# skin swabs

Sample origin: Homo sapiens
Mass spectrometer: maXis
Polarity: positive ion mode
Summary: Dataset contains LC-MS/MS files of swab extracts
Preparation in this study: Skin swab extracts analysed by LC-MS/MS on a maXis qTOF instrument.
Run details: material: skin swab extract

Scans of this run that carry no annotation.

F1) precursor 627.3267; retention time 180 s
103.040:78 117.094:60 133.081:54 207.139:51 251.039:30 282.030:60 283.179:43 346.197:53 355.067:47 414.960:36 426.192:38 437.296:39 443.157:46 454.933:52 479.724:68 500.011:32 506.776:45 517.778:40 519.112:47 554.508:83 567.164:58 569.309:136 569.358:63 582.286:65 599.837:65 610.246:66 624.381:39 627.323:999

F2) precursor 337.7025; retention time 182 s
103.039:252 133.085:999 134.089:209 144.074:229 161.829:187 166.087:161 177.119:262 210.115:482 220.134:161 221.140:235 232.803:149 245.114:179 262.165:182 265.165:229 289.161:194 291.122:156 297.182:214 297.239:169 305.158:174 315.156:194 318.199:512 318.696:212 319.708:177 329.192:288 329.212:283 329.688:225

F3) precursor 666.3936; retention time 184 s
103.040:92 147.058:71 221.145:83 227.925:76 235.122:72 269.966:98 271.936:77 272.101:100 337.208:96 352.958:78 384.043:98 393.975:112 415.984:111 477.000:77 485.333:77 525.304:116 540.004:184 541.005:88 547.363:102 622.030:999 623.040:210 628.894:77 629.049:115 649.363:216 650.353:130 664.240:101 664.429:94 666.392:769

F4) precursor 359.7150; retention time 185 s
89.060:904 90.064:133 109.076:130 122.062:155 133.085:801 144.077:140 155.097:137 166.088:328 176.127:117 177.111:192 178.115:200 188.104:158 189.054:115 207.064:115 210.113:155 221.137:178 227.175:169 232.129:140 254.142:172 308.208:117 326.706:141 338.680:133 340.209:163 340.721:159 351.198:807 351.699:999 353.214:115 359.719:181

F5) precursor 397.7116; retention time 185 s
107.079:201 121.033:167 138.038:219 150.084:244 191.003:206 205.096:228 214.071:154 223.026:357 241.035:194 245.038:167 248.054:536 249.034:258 249.185:156 257.075:208 261.948:147 282.112:156 287.149:142 294.125:145 297.186:170 343.044:310 347.032:192 359.676:160 360.210:176 360.782:251 379.071:208 379.942:183 390.227:170 397.715:999

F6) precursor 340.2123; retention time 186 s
89.062:546 117.089:344 130.086:73 133.085:579 155.097:291 160.964:210 177.012:218 177.111:999 187.155:224 199.134:327 219.123:182 256.866:185 284.854:162 287.109:179 296.215:53 307.158:190

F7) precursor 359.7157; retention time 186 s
80.946:243 89.064:475 89.089:255 91.065:240 105.042:269 131.066:252 133.088:999 166.091:135 177.111:292 188.102:238 189.046:220 190.968:112 201.047:143 205.092:278 231.051:312 232.133:286 259.128:183 261.128:349 265.162:223 271.115:146 293.082:258 299.104:206 321.096:203 326.978:232 340.206:183 340.705:596 351.192:656 351.696:650

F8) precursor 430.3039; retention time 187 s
103.076:316 129.086:137 133.088:135 147.102:387 148.110:176 150.083:113 155.072:120 177.138:113 181.120:102 191.125:226 205.139:108 209.143:108 225.032:117 227.052:120 228.130:415 232.112:105 278.871:101 285.176:132 293.185:194 297.198:290 360.225:107 380.221:187 380.710:147 398.244:113 413.277:999 414.279:364 424.235:102 430.305:466

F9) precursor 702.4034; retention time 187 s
89.060:793 172.099:617 228.113:166 237.132:627 249.054:734 299.192:607 353.190:676 360.131:313 379.039:646 419.992:470 421.219:490 455.983:627 464.905:500 476.141:627 482.079:235 499.564:832 515.283:999 530.332:813 558.743:176 567.302:255 582.289:500 619.972:441 644.019:784 647.173:676 698.254:372 699.320:568

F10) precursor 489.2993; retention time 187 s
109.028:999 133.095:391 153.053:743 195.128:560 239.165:443 241.123:483 242.106:348 261.131:948 262.132:359 283.171:640 285.128:541 293.150:377 327.200:779 344.225:366 347.170:348 349.174:391 361.180:885 373.178:366 388.260:406 394.209:465 432.289:523 437.225:962 464.749:611 465.270:479 479.257:512 480.258:512 481.249:391 483.245:391

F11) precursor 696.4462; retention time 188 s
89.061:389 103.037:448 177.114:700 228.116:350 233.151:493 239.074:460 291.030:357 321.135:506 357.079:454 386.192:435 406.108:415 431.256:512 441.252:441 449.248:655 480.299:454 492.938:467 505.211:428 507.070:363 512.915:376 530.173:454 542.875:493 596.830:389 610.572:778 650.339:389 652.010:376 657.179:999 694.304:363 694.364:811

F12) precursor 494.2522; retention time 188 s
125.022:177 125.060:179 133.105:179 141.053:199 209.053:172 212.140:159 217.106:384 239.150:205 241.110:274 253.131:153 262.132:164 285.130:190 303.144:212 305.148:318 306.162:141 330.163:153 339.152:153 349.181:433 393.208:290 414.216:219 417.215:175 437.208:170 460.874:141 462.281:164 467.252:135 479.254:188 491.242:226 494.256:999

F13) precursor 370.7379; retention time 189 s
89.059:437 130.086:226 133.087:999 155.098:106 159.103:105 177.111:864 178.120:97 199.120:133 219.115:72 221.152:221 231.134:108 243.151:101 245.113:115 262.170:126 265.181:185 301.870:60 311.199:52 318.222:97 329.184:87 335.063:74 353.204:102 353.238:74 360.269:50 362.223:416 366.755:74 366.949:61 367.202:68 369.178:121

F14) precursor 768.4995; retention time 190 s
95.053:678 121.110:999 133.086:596 177.122:733 241.128:394 287.031:550 295.023:632 309.200:733 355.875:651 393.175:605 398.789:385 417.222:614 427.219:523 527.048:413 530.078:825 530.151:651 561.937:550 572.163:495 605.229:431 620.845:586 646.963:403 662.350:880 685.366:577 691.115:403 693.087:440 700.163:495 728.890:523 759.416:596

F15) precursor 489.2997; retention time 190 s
133.085:528 153.055:999 169.129:341 177.117:485 182.076:359 239.143:601 241.109:637 261.123:457 263.155:341 283.171:398 285.133:735 295.134:394 300.201:725 305.156:908 327.205:566 328.198:464 344.229:457 347.174:380 349.198:640 388.238:383 391.192:401 393.218:538 435.222:362 436.231:398 465.248:411 471.291:411 472.776:366 479.258:440

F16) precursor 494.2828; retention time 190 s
89.058:332 109.032:576 133.087:664 134.092:278 153.052:292 195.124:893 217.102:435 239.157:824 241.109:309 241.134:306 263.144:266 282.139:275 283.177:781 305.158:610 307.135:320 329.154:349 347.175:346 348.685:349 349.187:504 361.178:352 391.187:335 393.204:759 435.215:338 436.227:266 436.767:263 438.237:286 467.235:355 479.245:999

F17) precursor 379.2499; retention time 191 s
89.063:568 103.042:559 118.090:155 121.087:417 122.063:329 133.070:200 133.090:449 147.065:253 162.123:422 166.982:266 169.020:453 177.111:999 193.098:338 199.122:311 205.111:280 207.115:284 212.144:440 213.104:351 241.029:262 303.870:258 307.262:302 309.187:360 317.161:444 341.008:240 345.162:511 358.003:226 362.218:382 362.737:275

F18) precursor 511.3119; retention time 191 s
89.059:999 195.123:557 217.098:445 233.078:304 241.106:289 261.133:656 283.176:566 300.218:382 303.165:262 305.161:548 308.895:283 327.207:725 332.188:292 339.168:304 344.241:298 349.186:497 373.181:397 388.255:620 393.208:533 411.174:289 415.255:493 432.268:463 438.221:442 479.251:268 486.789:644 487.775:304 489.259:659 493.796:289

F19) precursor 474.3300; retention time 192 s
89.066:200 109.030:100 133.083:290 134.089:91 142.098:102 147.105:87 189.092:146 192.130:115 221.191:111 226.124:126 234.909:92 237.201:126 239.152:124 248.032:95 260.187:103 274.158:157 295.069:91 362.203:124 369.200:124 414.696:92 417.224:116 454.329:118 457.297:999 458.301:169 459.310:102 466.656:192 472.319:122 474.324:884

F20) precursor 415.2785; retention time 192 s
131.074:784 133.079:416 134.097:724 160.088:101 177.083:510 177.115:999 221.135:449 228.115:456 231.131:456 238.126:818 257.194:523 260.116:469 262.169:154 265.163:261 278.105:516 302.182:476 307.960:422 317.178:389 329.191:275 331.209:201 355.180:684 371.220:329 392.758:704 397.178:295 405.173:349 406.775:691 407.257:530 413.232:704

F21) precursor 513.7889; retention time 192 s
99.045:296 109.031:905 111.044:285 133.088:861 153.052:539 177.110:547 195.121:555 215.062:272 239.150:417 241.103:369 261.138:339 283.169:759 305.150:614 325.294:310 327.196:614 349.181:999 350.197:288 372.199:334 373.176:363 393.209:299 394.701:280 435.217:434 436.236:337 437.230:972 457.206:369 461.235:296 479.254:361 480.247:355

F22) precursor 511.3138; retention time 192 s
133.086:537 195.093:369 195.120:285 197.082:313 207.129:379 217.106:816 217.176:270 239.150:534 251.044:304 262.137:431 284.175:301 300.213:289 305.154:431 327.199:285 347.178:546 349.185:999 363.131:338 384.200:270 388.251:304 392.207:739 393.202:350 412.743:316 432.761:375 479.246:369 486.778:428 486.808:304 493.290:363 497.275:354

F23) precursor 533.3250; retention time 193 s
133.087:936 151.100:300 190.078:283 195.126:296 217.097:349 239.148:432 261.135:808 283.173:405 285.135:330 300.204:300 305.159:337 327.197:254 329.162:586 347.167:347 349.188:999 361.179:344 391.196:435 415.254:366 416.260:296 432.280:249 433.281:315 435.222:361 437.228:467 481.272:252 509.302:540 509.809:379 523.284:330 529.008:279

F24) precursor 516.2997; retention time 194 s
89.062:521 110.027:269 133.084:999 153.058:600 177.112:506 195.117:458 196.131:348 215.148:313 217.097:294 229.114:259 235.149:266 261.137:461 283.164:800 305.163:341 308.176:272 311.092:259 317.164:364 327.205:310 330.163:266 349.184:563 350.201:272 371.228:626 373.191:360 375.163:275 391.190:626 417.202:345 437.235:256 481.258:275

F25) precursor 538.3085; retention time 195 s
89.063:276 109.029:369 133.087:999 153.055:324 177.112:332 195.131:395 217.106:378 221.161:293 241.106:421 261.137:295 283.179:467 295.153:254 305.157:884 309.198:271 327.201:780 349.188:274 361.191:263 371.233:269 373.194:532 391.199:326 393.208:729 394.221:282 435.239:291 479.247:384 501.003:263 511.766:315 523.274:473 535.261:304

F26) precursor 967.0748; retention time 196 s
198.116:31 228.126:26 250.914:48 313.050:25 317.930:24 319.932:32 341.934:27 347.987:30 376.138:27 429.477:25 433.954:27 453.956:29 565.966:55 677.977:81 782.338:27 789.995:129 791.007:34 807.350:32 811.685:29 816.378:26 904.350:29 922.015:999 922.108:56 922.182:32 922.913:39 923.014:315 923.995:37 924.022:46

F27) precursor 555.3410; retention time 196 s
89.059:368 133.087:468 151.043:203 153.060:416 168.122:215 209.074:225 261.126:352 263.147:320 300.210:217 302.204:187 303.143:175 305.160:360 327.211:215 328.245:183 329.170:177 344.212:193 349.181:999 381.150:183 388.229:171 393.215:698 432.285:241 437.227:193 498.069:165 503.304:221 520.352:207 523.355:209 530.833:291 553.334:255

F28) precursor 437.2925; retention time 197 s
80.057:235 89.062:999 133.087:744 147.055:160 155.103:218 163.094:159 166.088:253 177.115:783 178.110:176 188.097:186 195.121:224 199.125:226 234.153:218 235.113:282 243.147:200 265.162:242 283.171:219 309.191:395 327.204:407 330.711:162 341.237:179 397.255:357 406.265:159 415.259:197 428.267:386 428.765:309 435.218:655 435.717:208

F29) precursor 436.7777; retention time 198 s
89.062:200 103.040:56 117.095:68 131.076:77 133.059:60 133.087:999 134.088:61 144.079:59 177.111:585 178.119:72 199.129:131 221.135:260 223.152:77 228.116:90 233.065:57 239.146:70 243.156:83 251.153:58 265.164:162 285.103:51 309.184:71 340.703:53 353.227:146 384.246:78 415.262:73 428.265:94 428.759:98 431.174:72

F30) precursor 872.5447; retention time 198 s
120.085:107 133.087:169 173.105:97 177.110:162 179.115:81 188.074:80 221.139:114 233.020:78 238.031:111 296.199:94 317.136:82 383.149:72 407.201:64 445.090:93 511.289:111 556.210:79 595.292:75 642.137:69 713.030:84 719.386:99 751.037:70 766.507:107 772.929:64 773.386:62 808.355:89 829.072:68 857.492:89 872.542:999

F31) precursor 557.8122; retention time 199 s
89.062:267 133.087:692 154.140:324 177.107:321 195.072:299 195.122:807 239.145:924 241.108:370 261.137:425 283.176:798 307.172:333 327.197:296 338.020:261 349.181:999 371.231:497 373.189:480 387.186:339 388.251:462 393.209:660 417.205:422 427.232:261 432.281:304 435.231:350 437.228:465 461.231:276 479.249:281 523.283:333 555.273:310

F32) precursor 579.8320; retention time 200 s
109.030:543 133.083:974 153.055:288 177.115:414 239.143:305 241.110:374 261.144:332 283.176:389 285.134:664 305.158:781 327.194:555 329.159:545 329.201:302 349.187:292 371.223:493 373.189:325 388.251:657 391.195:409 393.190:429 415.253:307 435.208:292 437.239:429 438.246:295 476.297:315 523.260:315 555.295:298 567.286:999 578.327:307

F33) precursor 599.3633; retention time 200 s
109.030:246 133.087:582 153.051:280 177.115:255 195.122:999 217.107:252 221.138:349 284.175:274 305.155:308 349.186:398 361.191:229 373.187:453 393.204:300 394.208:340 418.214:242 420.023:274 432.297:289 437.241:456 446.767:242 479.253:295 481.247:235 483.292:257 505.258:248 520.339:364 523.263:338 567.318:342 575.350:321 577.817:330

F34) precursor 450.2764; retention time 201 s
87.071:92 89.061:753 100.074:92 102.067:77 129.053:88 133.087:999 134.090:281 147.065:121 155.103:118 177.113:511 178.117:77 193.050:774 194.059:121 195.134:96 199.125:384 221.140:403 237.077:317 238.079:122 243.154:91 249.055:90 325.130:100 353.208:114 431.200:164 432.184:144 435.255:78 439.254:101 448.208:86 450.279:266

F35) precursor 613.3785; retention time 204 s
108.058:170 133.089:316 153.060:172 217.115:146 265.161:161 283.192:144 285.127:142 305.155:220 329.120:140 329.158:172 349.187:201 371.211:153 374.210:142 415.249:153 432.269:155 435.292:146 437.226:172 458.206:236 459.278:207 479.233:157 481.276:146 552.287:159 555.211:192 567.319:286 596.853:153 605.648:268 607.303:150 611.352:999

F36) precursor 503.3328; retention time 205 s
103.041:486 131.070:336 133.091:376 169.049:261 177.127:199 185.096:287 198.057:88 222.077:323 227.074:84 229.143:447 265.163:230 293.899:181 300.106:186 310.015:80 381.121:305 399.244:305 436.229:274 445.199:296 472.759:482 481.838:416 483.302:362 485.293:438 496.842:217 497.291:164 498.955:327 501.259:999 501.304:438 501.771:411

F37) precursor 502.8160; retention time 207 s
87.043:226 103.037:184 104.037:134 117.055:123 131.046:142 133.087:999 155.096:164 164.984:112 175.094:164 177.110:502 199.122:128 205.147:111 219.114:131 243.151:323 263.155:145 295.700:134 333.060:156 416.233:111 435.186:114 436.208:136 467.096:120 482.299:114 483.266:131 485.285:137 489.189:212 494.796:108 500.310:108 501.301:119

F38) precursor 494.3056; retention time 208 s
131.060:741 133.089:949 199.122:999 220.124:442 251.083:741 277.087:341 300.159:283 309.189:291 331.142:533 332.187:633 335.037:150 335.301:541 343.118:400 369.155:683 426.133:500 451.258:475 457.204:383 461.981:150 475.211:774 478.178:624 479.277:799 479.898:133 492.279:175 492.356:308

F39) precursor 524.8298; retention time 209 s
87.047:875 89.073:288 91.069:361 103.047:288 121.094:306 131.071:357 132.074:277 133.087:999 134.089:408 145.085:273 155.096:514 177.112:977 177.133:412 188.110:332 259.159:324 265.165:857 295.148:306 295.180:314 309.195:292 339.207:401 360.723:460 370.925:295 397.236:361 464.949:281 478.300:314 482.103:273 516.813:485 521.341:273

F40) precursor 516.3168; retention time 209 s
89.058:999 101.059:253 102.066:211 110.074:270 133.087:597 135.102:159 155.100:263 165.070:170 175.100:201 176.079:260 177.116:196 177.129:237 191.128:159 193.047:265 199.125:182 221.137:187 243.233:173 265.162:161 283.176:161 287.183:211 295.210:213 309.205:180 381.211:194 393.207:170 396.093:234 426.266:168 437.212:178 498.346:156

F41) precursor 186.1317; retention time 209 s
83.110:141 127.094:224 131.084:158 143.961:239 144.085:147 145.103:224 146.103:104 158.997:177 163.113:637 163.134:189 169.085:126 181.091:135 181.126:115 186.132:999

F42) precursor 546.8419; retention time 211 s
89.060:882 130.087:137 133.086:345 134.090:135 135.093:153 155.097:150 177.113:999 193.053:153 228.118:173 243.149:164 256.175:160 295.698:180 309.194:142 397.238:128 398.243:128 409.126:159 419.167:151 449.208:135 459.275:135 477.252:135 525.325:155 526.997:164 529.317:144 533.221:208 538.501:144 538.838:230 544.274:144 546.839:308

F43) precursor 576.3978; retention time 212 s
89.061:347 102.073:143 133.088:726 159.071:97 169.001:89 177.114:368 193.048:452 221.144:116 237.073:193 265.164:105 272.028:90 274.161:100 281.101:128 310.191:115 349.191:91 355.073:85 388.294:86 556.321:101 558.150:86 559.360:212 560.340:104 563.273:89 568.851:483 569.356:325 569.854:147 571.828:105 574.398:152 576.399:999

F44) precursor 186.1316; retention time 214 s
89.046:116 125.965:99 143.015:151 144.001:289 145.106:237 146.103:75 147.103:85 163.113:376 163.141:201 164.114:162 164.985:111 165.118:125 182.980:105 186.133:999

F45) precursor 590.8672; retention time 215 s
89.059:166 124.081:110 133.088:656 133.125:150 177.114:999 178.116:238 199.128:135 208.134:111 237.078:155 238.163:114 243.132:102 243.157:194 254.145:96 265.165:90 323.166:97 363.134:100 364.214:95 372.271:142 398.238:104 399.247:130 426.023:114 574.345:119 576.380:120 579.333:97 583.360:105 583.856:135 589.301:179 590.864:144

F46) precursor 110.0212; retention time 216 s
98.019:474 99.013:999

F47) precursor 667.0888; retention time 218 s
89.062:77 107.089:84 139.042:65 161.115:69 173.134:75 177.104:140 193.051:539 207.125:81 232.931:73 237.075:227 318.013:74 325.146:119 351.985:98 393.965:104 509.749:70 517.336:79 540.002:93 622.026:999 623.042:235 624.026:78 647.417:92 651.323:145 652.329:82 654.059:79 658.135:69 664.364:73 664.438:192 665.439:178

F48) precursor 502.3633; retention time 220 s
101.063:194 102.067:141 115.959:227 147.103:558 148.102:305 177.108:237 191.127:353 192.115:172 205.149:202 207.066:325 217.090:267 219.151:255 230.142:184 236.154:146 249.168:421 263.188:421 275.084:184 281.195:240 289.099:139 305.187:169 382.158:265 436.026:139 449.439:146 485.331:999 486.329:320 487.336:338 494.274:247 500.348:237

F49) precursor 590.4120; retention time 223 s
117.061:129 133.084:195 134.085:117 161.110:80 170.032:127 175.099:80 219.159:97 226.158:112 228.117:93 235.152:94 289.127:117 293.191:117 304.871:73 334.856:83 458.145:106 466.256:120 471.972:109 476.253:106 483.971:101 487.860:129 488.865:75 518.023:77 535.030:109 573.370:149 573.387:153 575.360:91 580.550:117 590.416:999

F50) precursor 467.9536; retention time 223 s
80.052:145 87.051:119 89.061:545 90.062:127 124.079:218 131.070:174 133.086:831 144.071:155 155.092:139 177.113:999 179.116:126 210.109:106 215.127:235 216.129:105 221.144:195 222.139:101 230.157:102 263.044:128 265.172:201 303.195:117 309.687:150 324.733:115 371.230:126 372.867:103 397.240:103 430.166:108 441.247:116 459.273:131

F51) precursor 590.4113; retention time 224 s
101.063:110 116.034:97 117.093:131 131.081:155 133.086:406 149.119:95 161.120:128 192.127:100 205.156:86 224.101:107 228.157:111 239.083:151 239.128:158 250.181:110 293.196:158 299.069:99 321.121:111 351.257:99 408.216:100 428.304:93 465.834:90 495.932:83 497.330:99 573.391:430 574.381:207 588.330:111 588.411:131 590.415:999
